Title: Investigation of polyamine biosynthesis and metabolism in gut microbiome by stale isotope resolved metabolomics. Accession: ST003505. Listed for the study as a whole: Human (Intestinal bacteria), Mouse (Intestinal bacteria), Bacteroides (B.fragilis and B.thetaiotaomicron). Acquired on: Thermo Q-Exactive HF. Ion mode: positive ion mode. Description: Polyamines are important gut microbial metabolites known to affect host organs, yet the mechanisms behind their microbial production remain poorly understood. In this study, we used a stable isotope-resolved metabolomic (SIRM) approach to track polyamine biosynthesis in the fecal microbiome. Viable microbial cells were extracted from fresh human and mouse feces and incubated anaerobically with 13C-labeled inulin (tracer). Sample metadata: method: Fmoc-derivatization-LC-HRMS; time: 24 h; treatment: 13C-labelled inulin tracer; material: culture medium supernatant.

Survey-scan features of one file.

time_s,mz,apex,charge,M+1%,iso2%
629,88.113,2.7e6,-,-,-
629,81.070,1.5e6,1,10,-
630,130.199,1.1e6,1,11,-
630,130.118,8.6e5,-,-,-
632,81.070,1.4e6,-,-,-
632,130.119,1.1e6,-,-,-
632,130.200,1.1e6,-,-,-
632,130.120,1.0e6,-,-,-
632,192.088,4.9e5,-,-,-
633,191.085,3.0e6,-,-,-
633,114.091,2.7e6,-,-,-
634,131.156,1.5e6,-,-,-
634,102.128,2.9e6,-,-,-
635,88.113,3.0e6,-,-,-
636,104.050,1.5e6,-,-,-
636,130.121,8.2e5,-,-,-
637,111.020,4.9e5,-,-,-
637,130.163,1.9e6,-,-,-
637,130.199,1.1e6,1,11,-
637,127.112,5.5e5,-,-,-
638,118.065,9.5e5,-,-,-
638,102.128,2.9e6,-,-,-
638,79.055,9.5e5,-,-,-
641,89.060,2.1e6,-,-,-
641,101.096,1.1e6,-,-,-
641,130.197,9.5e5,-,-,-
642,91.039,9.6e5,-,-,-
642,131.157,1.3e6,-,-,-
643,102.128,3.1e6,-,-,-
643,130.200,9.9e5,-,-,-
643,127.112,4.9e5,-,-,-
645,88.113,2.9e6,-,-,-
645,99.513,9.1e5,-,-,-
645,98.512,5.5e5,-,-,-
645,80.050,1.6e6,-,-,-
645,131.156,1.6e6,-,-,-
646,79.055,1.1e6,-,-,-
646,115.964,4.9e5,-,-,-
647,114.091,2.4e6,-,-,-
647,100.076,4.8e5,-,-,-
647,277.179,8.7e5,1,21,-
648,88.113,3.0e6,-,-,-
648,101.096,9.6e5,-,-,-
649,80.050,1.6e6,1,13,-
650,130.199,1.1e6,1,10,-
650,312.253,9.2e5,-,-,-
650,114.091,2.4e6,-,-,-
651,101.060,3.0e6,-,-,-
651,81.070,1.4e6,1,9,-
651,104.050,1.3e6,-,-,-
651,130.118,1.1e6,-,-,-
651,130.168,6.6e5,-,-,-
651,197.117,5.7e5,-,-,-
652,114.091,2.2e6,-,-,-
653,130.119,1.2e6,-,-,-
653,80.050,1.7e6,-,-,-
654,130.121,8.4e5,-,-,-
654,130.198,1.2e6,-,-,-
655,102.128,3.0e6,-,-,-
655,131.156,1.7e6,-,-,-
655,124.087,8.3e5,-,-,-
656,114.091,2.3e6,-,-,-
656,80.050,1.7e6,-,-,-
657,114.091,2.3e6,-,-,-
658,102.128,3.1e6,-,-,-
658,88.112,3.0e6,-,-,-
658,465.274,1.2e6,-,-,-
658,131.156,1.6e6,-,-,-
660,130.119,1.3e6,-,-,-
661,130.200,1.0e6,-,-,-
661,259.190,9.5e5,1,21,-
661,130.121,9.1e5,-,-,-
662,130.198,1.2e6,-,-,-
662,131.156,1.7e6,-,-,-
663,177.164,8.0e5,1,20,-
665,102.128,3.2e6,-,-,-
665,130.199,1.2e6,-,-,-
665,114.091,2.1e6,-,-,-
667,80.050,1.6e6,-,-,-
667,130.121,7.6e5,-,-,-
668,88.112,3.0e6,-,-,-
668,101.060,2.8e6,-,-,-
670,149.016,5.4e5,-,-,-
672,303.180,7.4e5,-,-,-
672,130.118,1.2e6,-,-,-
672,273.184,8.8e5,-,-,-
672,118.065,5.7e5,-,-,-
672,324.216,5.1e5,-,-,-
673,579.292,5.2e5,-,-,-
673,88.112,3.1e6,-,-,-
673,131.157,1.7e6,-,-,-
673,130.120,1.4e6,-,-,-
673,89.060,1.7e6,-,-,-
673,130.200,1.3e6,-,-,-
674,206.089,2.8e6,1,7,-
674,121.028,1.9e6,-,-,-
674,101.060,2.6e6,-,-,-
675,114.091,1.9e6,-,-,-
675,317.114,7.0e5,-,-,-
676,130.118,1.1e6,-,-,-
